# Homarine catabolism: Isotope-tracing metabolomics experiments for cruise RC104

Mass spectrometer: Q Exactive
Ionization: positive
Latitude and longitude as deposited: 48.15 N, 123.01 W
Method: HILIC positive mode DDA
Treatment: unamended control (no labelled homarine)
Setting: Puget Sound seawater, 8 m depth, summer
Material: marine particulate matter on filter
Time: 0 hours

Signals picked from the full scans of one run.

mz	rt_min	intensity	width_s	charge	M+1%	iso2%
195.1228	0.36	8.5e3	24	-	-	-
213.0945	0.43	8.4e3	53	-	-	-
83.0560	0.46	1.0e4	34	-	-	-
195.1228	0.70	7.7e3	24	-	-	-
94.5472	0.78	1.0e4	92	-	-	-
195.1227	1.10	7.2e3	16	-	-	-
213.0938	1.20	7.4e3	13	-	-	-
461.2723	1.30	1.6e4	27	-	-	-
416.2145	1.30	1.1e4	31	-	-	-
293.1906	1.30	7.0e3	9	-	-	-
522.2942	1.34	1.6e4	22	-	-	-
473.2647	1.34	1.4e4	28	-	-	-
462.2364	1.34	8.2e3	13	-	-	-
464.2523	1.37	3.5e4	17	1	21	-
442.3373	1.37	1.5e4	28	-	-	-
404.1947	1.37	9.4e3	12	-	-	-
384.2953	1.40	4.5e4	25	1	22	-
452.2488	1.40	1.3e4	38	-	-	-
364.2843	1.40	1.2e4	16	-	-	-
314.2687	1.40	1.0e4	18	-	-	-
382.2796	1.40	9.0e3	24	-	-	-
406.2104	1.42	3.9e4	13	1	19	-
301.2159	1.42	2.3e4	15	-	-	-
479.2995	1.42	1.6e4	12	-	-	-
367.2686	1.42	1.2e4	27	-	-	-
406.2950	1.42	8.2e3	10	-	-	-
195.1228	1.42	6.8e3	18	-	-	-
415.2112	1.44	4.5e4	31	-	-	-
243.1827	1.44	3.8e4	34	2	30	-
434.2419	1.44	1.8e4	13	-	-	-
456.2235	1.44	1.1e4	24	-	-	-
331.2088	1.44	1.1e4	13	-	-	-
273.1847	1.47	3.8e4	23	1	21	-
275.2004	1.47	2.7e4	16	-	-	-
356.2429	1.47	1.6e4	21	-	-	-
308.2219	1.47	1.3e4	10	-	-	-
267.1953	1.47	1.2e4	27	-	-	-
312.2531	1.47	9.0e3	10	-	-	-
422.2896	1.47	6.6e3	7	-	-	-
307.2266	1.47	6.6e3	10	-	-	-
408.2225	1.49	4.3e4	34	1	20	-
354.2847	1.49	2.5e4	22	-	-	-
336.2530	1.49	2.4e4	15	1	29	-
421.2575	1.49	2.4e4	12	-	-	-
263.1640	1.49	2.2e4	28	-	-	-
223.0963	1.49	2.0e4	53	-	-	-
317.2108	1.49	2.0e4	30	-	-	-
289.1796	1.49	1.8e4	31	-	-	-
310.2374	1.49	1.3e4	16	-	-	-
365.2000	1.49	1.1e4	23	-	-	-
269.2110	1.49	1.1e4	30	-	-	-
338.2686	1.49	1.1e4	13	-	-	-
277.1797	1.49	8.6e3	27	-	-	-
356.2793	1.49	8.6e3	16	-	-	-
117.0701	1.49	7.8e3	21	-	-	-
288.2531	1.49	7.0e3	17	-	-	-
324.2378	1.52	4.0e4	27	-	-	-
324.2166	1.52	3.0e4	35	-	-	-
354.2635	1.52	2.3e4	24	-	-	-
338.2168	1.52	2.1e4	35	-	-	-
296.2429	1.52	2.1e4	15	-	-	-
330.2636	1.52	1.9e4	36	-	-	-
586.3069	1.52	1.7e4	27	-	-	-
311.1850	1.52	1.5e4	24	-	-	-
338.1958	1.52	1.2e4	10	-	-	-
370.2950	1.52	1.0e4	22	-	-	-
408.2386	1.52	9.8e3	25	-	-	-
348.1685	1.52	9.7e3	12	-	-	-
322.2222	1.52	8.9e3	18	-	-	-
315.1587	1.52	8.5e3	18	-	-	-
324.2013	1.54	3.5e4	31	-	-	-
378.2635	1.54	1.8e4	30	-	-	-
344.2428	1.54	1.5e4	43	-	-	-
350.2321	1.54	1.3e4	22	-	-	-
266.1960	1.54	1.2e4	25	-	-	-
291.1953	1.54	1.2e4	25	-	-	-
376.2479	1.54	1.2e4	27	-	-	-
325.2369	1.54	1.0e4	29	-	-	-
398.2382	1.54	1.0e4	10	-	-	-
358.2585	1.54	9.6e3	15	-	-	-
378.2273	1.54	9.4e3	28	-	-	-
396.2378	1.54	8.4e3	16	-	-	-
347.1851	1.54	7.6e3	9	-	-	-
394.2220	1.54	7.1e3	15	-	-	-
303.1436	1.57	3.2e4	30	-	-	-
299.2003	1.57	2.3e4	22	-	-	-
177.0545	1.57	2.3e4	37	-	-	-
394.2585	1.57	2.2e4	29	-	-	-
302.2323	1.57	1.8e4	24	-	-	-
396.2225	1.57	1.8e4	32	-	-	-
143.1542	1.57	1.6e4	102	-	-	-
524.2701	1.57	1.6e4	30	-	-	-
366.2270	1.57	1.6e4	35	-	-	-
119.0857	1.57	1.5e4	59	-	-	-
333.2057	1.57	1.5e4	28	-	-	-
249.1847	1.57	1.4e4	22	-	-	-
265.1797	1.57	1.2e4	22	-	-	-
251.0466	1.57	1.2e4	12	-	-	-
364.2115	1.57	1.1e4	31	-	-	-
307.1902	1.57	9.2e3	24	-	-	-
